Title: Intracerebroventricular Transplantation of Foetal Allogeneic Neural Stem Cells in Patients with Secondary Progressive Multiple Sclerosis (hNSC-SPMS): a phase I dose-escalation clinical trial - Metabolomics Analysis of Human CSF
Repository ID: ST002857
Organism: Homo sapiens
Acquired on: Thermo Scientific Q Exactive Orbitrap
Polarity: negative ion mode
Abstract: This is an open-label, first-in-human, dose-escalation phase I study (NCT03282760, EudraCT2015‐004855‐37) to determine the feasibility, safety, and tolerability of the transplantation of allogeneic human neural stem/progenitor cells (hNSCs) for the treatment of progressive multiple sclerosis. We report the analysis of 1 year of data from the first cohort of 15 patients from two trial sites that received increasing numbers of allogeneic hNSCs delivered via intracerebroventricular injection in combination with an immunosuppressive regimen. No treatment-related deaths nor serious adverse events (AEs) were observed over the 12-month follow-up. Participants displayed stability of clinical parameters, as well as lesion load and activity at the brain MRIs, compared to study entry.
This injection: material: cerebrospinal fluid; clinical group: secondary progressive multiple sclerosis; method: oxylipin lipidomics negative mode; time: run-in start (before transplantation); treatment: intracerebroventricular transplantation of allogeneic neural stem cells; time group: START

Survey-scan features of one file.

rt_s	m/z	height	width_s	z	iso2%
36	433.8751	9.6e4	2	-	-
36	420.9828	9.1e4	2	-	-
36	322.9137	8.5e4	2	-	-
36	398.8856	8.4e4	1	-	-
36	342.8727	8.4e4	1	-	-
36	328.9038	8.3e4	2	-	-
36	601.8513	7.4e4	2	-	-
36	501.8629	7.3e4	2	-	-
36	446.9048	7.1e4	2	-	-
36	129.9745	7.1e4	2	-	-
36	669.8391	6.0e4	2	-	-
36	533.8636	5.8e4	2	-	-
36	154.9951	5.7e4	2	-	-
36	155.9904	5.2e4	2	-	-
36	142.9951	5.0e4	2	-	-
36	390.9024	4.5e4	2	-	-
36	360.9740	3.2e5	3	-	-
36	496.9499	2.6e5	2	-	-
36	307.0024	2.2e5	2	-	-
36	564.9369	2.2e5	2	-	-
36	578.9527	2.0e5	2	-	-
36	194.9730	1.5e5	3	-	-
36	304.9479	1.4e5	2	-	-
36	239.0147	1.1e5	2	-	-
36	224.9989	1.1e5	4	-	-
36	261.9140	1.0e5	2	-	-
36	530.8654	1.0e5	2	-	-
36	224.0314	9.8e4	5	-	-
36	196.9711	7.9e4	2	-	-
36	465.8762	7.7e4	2	-	-
36	171.0014	7.7e4	2	-	-
36	464.8783	7.5e4	2	-	-
36	532.8672	6.1e4	4	-	-
36	151.0113	6.0e4	2	-	-
36	668.8411	5.6e4	1	-	-
36	290.9711	5.6e4	2	-	-
36	423.9458	5.4e4	2	-	-
36	372.9352	4.9e4	1	-	-
36	346.9578	4.8e4	1	-	-
36	287.9705	4.5e4	5	-	-
36	198.0780	3.9e4	17	-	-
36	463.0412	3.6e4	1	-	-
36	103.0135	3.6e4	1	-	-
36	624.9445	3.3e4	2	-	-
36	428.9613	2.2e5	2	-	-
36	700.9125	1.5e5	2	-	-
36	173.1035	1.1e5	4	-	-
36	145.0971	1.0e5	3	-	-
36	349.0605	8.8e4	2	-	-
36	734.8276	7.7e4	2	-	-
36	288.9532	5.3e4	1	-	-
36	358.9585	4.8e4	1	-	-
36	313.9483	4.6e4	2	-	-
36	548.8578	4.4e4	1	-	-
36	781.8630	2.8e5	2	-	-
36	292.9868	2.6e5	3	-	-
36	793.3616	2.4e5	1	-	-
36	759.3682	2.2e5	1	-	-
36	632.9253	2.2e5	2	-	-
36	646.9399	1.9e5	2	-	-
36	213.0849	1.5e5	2	-	-
36	768.8992	1.5e5	2	-	-
36	714.9275	1.5e5	2	-	-
36	650.8653	1.2e5	2	-	-
36	766.8537	1.1e5	2	-	-
36	782.9146	1.0e5	2	-	-
36	417.0480	1.0e5	2	-	-
36	786.8411	9.9e4	2	-	-
36	688.9981	9.7e4	2	-	-
36	107.0431	9.1e4	21	-	-
36	553.0235	8.8e4	2	-	-
36	621.0107	8.8e4	2	-	-
36	756.9850	7.9e4	2	-	-
36	131.0813	7.2e4	3	-	-
36	649.0157	6.1e4	2	-	-
36	581.0287	6.0e4	2	-	-
36	606.8717	5.9e4	1	-	-
36	426.9457	5.5e4	1	-	-
36	576.8992	5.4e4	1	-	-
36	559.9209	4.6e4	1	-	-
37	690.8793	2.7e5	1	-	-
37	400.9089	2.0e5	2	-	-
37	332.9219	1.4e5	2	-	-
37	582.8789	1.2e5	2	-	-
37	314.9325	1.1e5	2	-	-
37	485.0350	1.1e5	2	-	-
37	222.0491	4.9e4	2	-	-
37	322.9042	3.1e5	1	-	-
37	556.8738	2.7e5	1	-	-
37	390.8912	2.3e5	1	-	-
38	176.8997	3.0e5	2	-	-
38	282.9579	2.0e5	2	-	-
38	350.9452	1.8e5	1	-	-
38	660.6618	3.0e5	2	-	-
38	340.9164	2.8e5	2	-	-
38	476.7570	2.8e5	2	-	-
38	270.9920	2.8e5	2	-	-
38	716.6240	2.7e5	2	-	-
38	236.8560	2.7e5	3	-	-
38	272.9290	2.6e5	7	-	-
38	654.6714	2.4e5	1	-	-
38	334.8515	2.3e5	2	-	-
38	294.8147	2.2e5	4	-	-
38	332.8546	2.2e5	2	-	-
38	714.6273	2.2e5	1	-	-
38	292.8178	2.0e5	4	-	-
38	342.9134	2.0e5	2	-	-
38	292.8527	1.9e5	2	-	-
38	544.7447	1.9e5	1	-	-
38	774.5828	1.8e5	1	-	-
38	400.8718	1.7e5	1	-	-
38	164.9085	1.7e5	3	-	-
38	214.9699	1.6e5	2	-	-
38	718.6203	1.5e5	1	-	-
38	708.5918	2.6e5	4	-	-
38	266.8641	2.5e5	5	-	-
38	704.5990	2.4e5	2	-	-
38	208.9048	2.0e5	4	-	-
38	644.6416	2.0e5	2	-	-
38	594.6718	1.9e5	2	-	-
38	350.8111	1.8e5	4	-	-
38	274.9261	1.7e5	7	-	-
38	606.6512	1.5e5	2	-	-
38	652.6299	1.4e5	2	-	-
38	766.5510	1.3e5	2	-	-
38	546.6941	1.1e5	1	-	-
38	302.8357	1.1e5	2	-	-
39	213.0487	3.1e5	2	-	-
39	120.9535	2.4e5	5	-	-
39	206.9078	2.3e5	5	-	-
39	754.5255	2.3e5	3	-	-
39	594.6249	2.2e5	6	-	-
39	408.7697	2.1e5	7	-	-
39	538.6628	2.0e5	6	-	-
39	756.5223	1.9e5	2	-	-
39	764.5543	1.8e5	2	-	-
39	468.7252	1.7e5	3	-	-
39	264.9273	1.7e5	2	-	-
39	180.0585	1.5e5	2	-	-
39	224.8647	1.4e5	2	-	-
39	326.8198	1.3e5	1	-	-
39	122.9507	1.2e5	3	-	-
39	156.9982	2.9e5	4	-	-
39	256.8351	2.7e5	5	-	-
39	292.8066	2.7e5	6	-	-
39	526.6836	2.6e5	4	-	-
39	642.6005	2.5e5	6	-	-
39	634.6129	2.4e5	6	-	-
39	478.7070	2.4e5	6	-	-
39	596.6219	2.3e5	5	-	-
39	264.8669	2.2e5	5	-	-
39	324.8227	2.2e5	5	-	-
39	480.7043	1.5e5	3	-	-
39	598.6204	1.5e5	2	-	-
39	322.8255	1.2e5	2	-	-
39	744.4975	2.9e5	5	-	-
39	700.5594	2.3e5	6	-	-
39	518.6519	2.2e5	5	-	-
39	658.5556	2.2e5	5	-	-
39	252.9011	2.0e5	4	-	-
39	260.9635	1.9e5	5	-	-
39	508.7572	1.9e5	5	-	-
39	423.0737	1.8e5	7	-	-
39	257.0753	1.8e5	2	-	-
39	624.6746	1.8e5	6	-	-
39	642.5557	1.6e5	3	-	-
39	392.8402	1.5e5	3	-	-
39	600.5973	1.5e5	2	-	-
39	728.6435	1.4e5	8	-	-
39	633.5931	1.4e5	2	-	-
39	704.5088	1.4e5	1	-	-
39	460.6930	1.3e5	3	-	-
39	682.6329	1.1e5	3	-	-
40	380.8902	2.3e5	6	-	-
40	661.5289	2.0e5	3	-	-
40	498.8045	2.0e5	6	-	-
40	536.6656	1.9e5	3	-	-
40	644.5529	1.9e5	4	-	-
40	410.7205	1.8e5	3	-	-
40	352.7732	1.7e5	3	-	-
40	524.6404	1.6e5	4	-	-
40	721.1475	1.6e5	5	-	-
40	582.5990	1.4e5	2	-	-
40	247.0434	1.4e5	1	-	-
40	622.6774	1.3e5	6	-	-
40	636.5660	1.2e5	3	-	-
40	574.1090	3.1e5	7	1	-
40	624.5836	3.1e5	5	-	-
40	260.9792	3.0e5	6	-	-
40	296.8007	2.1e5	6	-	-
40	599.5991	2.1e5	4	-	-
40	262.9760	2.1e5	6	-	-
40	622.5655	1.7e5	4	-	-
40	254.8983	1.4e5	3	-	-
40	249.0133	1.1e5	2	-	-
40	683.5203	3.0e5	4	-	-
40	456.6542	2.9e5	4	-	-
40	652.5439	2.8e5	4	-	-
40	595.5833	2.7e5	4	-	-
40	692.5275	2.6e5	4	-	-
40	625.5614	2.6e5	4	-	-
40	748.4906	2.4e5	3	-	-
40	316.7909	1.9e5	4	-	-
40	672.6804	1.9e5	6	-	-
40	590.5887	1.8e5	4	-	-
40	732.5587	1.4e5	5	-	-
40	312.7968	1.4e5	3	-	-
41	735.4655	3.1e5	5	-	-
41	654.5406	3.0e5	4	-	-
41	655.5390	2.9e5	3	-	-
41	530.6312	2.8e5	4	-	-
41	472.6728	2.3e5	5	-	-
41	587.5738	2.2e5	4	-	-
41	741.4805	2.0e5	4	-	-
41	346.7275	2.0e5	3	-	-
41	719.1496	1.9e5	6	-	-
41	258.8323	1.8e5	4	-	-
41	682.5230	1.6e5	2	-	-
41	162.9947	1.6e5	5	-	-
41	698.4736	1.6e5	3	-	-
41	614.7218	1.5e5	6	-	-
41	702.5104	1.4e5	5	-	-
41	730.5628	1.3e5	6	-	-
41	659.5558	1.3e5	3	-	-
41	110.9246	3.0e5	4	-	-
41	596.5817	2.6e5	5	-	-
41	627.5364	2.6e5	4	-	-
41	657.5130	2.5e5	3	-	-
41	651.5467	2.0e5	3	-	-
41	186.9406	1.9e5	3	-	-
41	304.7650	1.8e5	5	-	-
41	645.5324	1.8e5	3	-	-
41	226.8157	1.7e5	4	-	-
41	110.8975	1.6e5	3	-	-
41	662.5279	1.5e5	2	-	-
41	352.7622	1.3e5	3	-	-
41	612.7255	2.9e5	7	-	-
41	684.4948	2.9e5	4	-	-
41	594.5844	2.8e5	4	-	-
41	638.5178	2.8e5	5	-	-
41	632.5282	2.8e5	4	-	-
41	194.9724	2.6e5	5	-	-
41	404.6862	2.6e5	3	-	-
41	634.5684	2.3e5	5	-	-
41	314.7941	2.2e5	5	-	-
41	246.8061	2.2e5	4	-	-
41	306.7623	2.0e5	3	-	-
41	254.8379	1.9e5	5	-	-
41	185.9806	1.8e5	7	-	-
41	744.4512	1.6e5	4	-	-
41	770.4598	1.5e5	3	-	-
41	654.5172	1.4e5	3	-	-
41	745.4479	1.4e5	2	-	-
41	392.7064	1.3e5	3	-	-
42	572.5713	3.2e5	4	-	-
42	582.5562	3.1e5	4	-	-
42	696.4763	2.9e5	4	-	-
42	672.5142	2.7e5	5	-	-
42	340.7365	2.6e5	4	-	-
42	195.0503	2.4e5	11	-	-
42	708.4812	2.2e5	4	-	-
42	510.6228	2.2e5	5	-	-
42	436.7759	2.1e5	4	-	-
42	108.9005	2.0e5	4	-	-
42	597.5576	2.0e5	4	-	-
42	655.5160	2.0e5	3	-	-
42	398.6946	1.8e5	3	-	-
42	466.6816	1.8e5	5	-	-
42	248.8032	1.8e5	3	-	-
42	336.8345	1.7e5	3	-	-
42	412.7175	1.7e5	4	-	-
42	244.8092	1.7e5	4	-	-
42	524.5975	1.4e5	3	-	-
42	670.6071	1.4e5	2	-	-
42	711.5011	1.3e5	3	-	-
42	688.4886	1.3e5	3	-	-
42	584.7325	1.2e5	5	-	-
42	592.5657	3.1e5	6	1	-
42	294.8035	3.0e5	6	-	-
42	614.6458	2.9e5	6	-	-
42	248.9781	2.7e5	5	-	-
42	492.8133	2.6e5	5	-	-
42	154.0611	2.4e5	15	-	-
42	656.5142	2.3e5	4	-	-
42	690.4847	2.3e5	4	-	-
42	112.9217	2.2e5	4	-	-
42	742.4517	2.2e5	4	-	-
42	350.9008	2.2e5	4	-	-
42	658.5108	1.9e5	5	-	-
42	410.8561	1.9e5	5	-	-
42	494.7345	1.8e5	4	-	-
42	629.5322	1.8e5	4	-	-
42	219.0448	1.8e5	6	-	-
42	368.8610	1.7e5	3	-	-
42	630.5317	1.6e5	6	-	-
42	646.5520	1.5e5	3	-	-
42	247.0306	1.5e5	4	-	-
42	754.4346	1.5e5	2	-	-
42	504.7637	1.4e5	5	-	-
42	703.5743	1.1e5	4	-	-
42	766.4408	2.9e5	5	-	-
42	628.5365	2.6e5	5	-	-
42	707.4847	2.6e5	5	-	-
42	670.6846	2.6e5	8	-	-
42	237.0017	2.4e5	3	-	-
42	464.6417	2.3e5	4	-	-
42	144.9537	2.1e5	5	-	-
42	752.4373	2.1e5	4	-	-
42	672.6036	2.0e5	5	-	-
42	797.4168	2.0e5	4	-	-
42	709.4803	1.8e5	4	-	-
42	599.5552	1.7e5	5	-	-
42	144.9662	1.6e5	1	-	-
42	644.6875	1.5e5	3	-	-
42	466.8182	1.4e5	2	-	-
42	382.1002	1.4e5	2	-	-
43	764.4434	3.1e5	5	-	-
43	390.8435	3.0e5	6	-	-
43	612.6489	2.9e5	5	-	-
43	185.9931	2.9e5	5	-	-
43	224.9792	2.8e5	4	-	-
43	151.0250	2.3e5	8	-	-
43	275.0538	2.3e5	8	-	-
43	408.8592	2.2e5	4	-	-
43	706.4837	2.2e5	4	-	-
43	674.6003	2.2e5	4	-	-
43	222.9986	2.1e5	6	-	-
43	564.7188	2.0e5	6	-	-
43	686.4929	2.0e5	4	-	-
43	247.0436	1.9e5	3	-	-
43	675.5103	1.9e5	5	-	-
43	468.8148	1.6e5	4	-	-
43	526.7738	1.3e5	2	-	-
43	773.4288	1.2e5	3	-	-
43	142.9974	3.0e5	3	-	-
43	279.0390	2.6e5	8	-	-
43	197.0215	2.4e5	7	-	-
43	616.6423	2.2e5	5	-	-
43	187.0370	2.2e5	6	-	-
43	115.0387	2.0e5	7	-	-
43	763.4464	1.9e5	4	-	-
43	163.0238	1.7e5	7	-	-
43	566.7162	1.6e5	6	-	-
43	175.0135	2.3e5	2	-	-
43	149.0443	1.6e5	6	-	-
44	209.0661	3.0e5	6	-	-
44	412.8075	2.2e5	3	-	-
44	650.6326	1.9e5	3	-	-
44	586.6828	1.7e5	2	-	-
44	292.8180	1.6e5	8	-	-
44	534.7155	1.5e5	4	-	-
44	340.9163	1.4e5	2	-	-
44	480.7947	1.3e5	1	-	-
44	538.7535	1.2e5	2	-	-
44	706.5954	1.2e5	2	-	-
44	143.0338	2.9e5	4	-	-
44	120.0554	2.4e5	4	-	-
44	150.0662	2.1e5	4	-	-
44	238.9312	1.8e5	2	-	-
44	540.7515	1.7e5	2	-	-
44	482.7927	1.7e5	2	-	-
44	598.7097	1.6e5	2	-	-
44	124.0503	1.6e5	5	-	-
44	148.0505	1.5e5	3	-	-
44	131.0335	1.4e5	5	-	-
44	130.9429	1.2e5	3	-	-
44	197.0309	1.2e5	5	-	-
44	151.0600	1.7e5	3	-	-
44	294.8148	1.3e5	7	-	-
44	183.0150	1.1e5	5	-	-
44	377.0855	1.1e5	3	-	-
45	115.9194	1.4e5	3	-	-
45	176.8998	1.2e5	6	-	-
45	123.0551	1.0e5	4	-	-
45	352.7735	8.5e4	7	-	-
45	154.8974	1.5e5	8	-	-
45	201.0340	1.5e5	4	-	-
45	156.8944	1.1e5	3	-	-
45	125.0344	8.3e4	3	-	-
45	788.5977	8.3e4	3	-	-
45	199.0186	7.8e4	3	-	-
45	248.8034	1.1e5	5	-	-
45	124.0061	9.6e4	4	-	-
45	503.6312	9.0e4	3	-	-
45	744.4517	8.0e4	2	-	-
45	593.5646	5.8e4	1	-	-
46	166.8335	1.3e5	4	-	-
46	100.9322	1.2e5	4	-	-
46	787.4704	1.0e5	3	-	-
46	624.7369	7.4e4	2	-	-
46	244.8091	7.2e4	4	-	-
46	241.0118	1.1e5	6	-	-
46	207.0504	9.7e4	6	-	-
46	566.7782	7.2e4	3	-	-
46	339.8975	2.7e5	2	-	-
46	170.8323	2.4e5	4	-	-
46	255.8220	2.4e5	2	-	-
46	341.8945	2.2e5	3	-	-
46	255.8397	1.9e5	2	-	-
46	172.8292	1.6e5	3	-	-
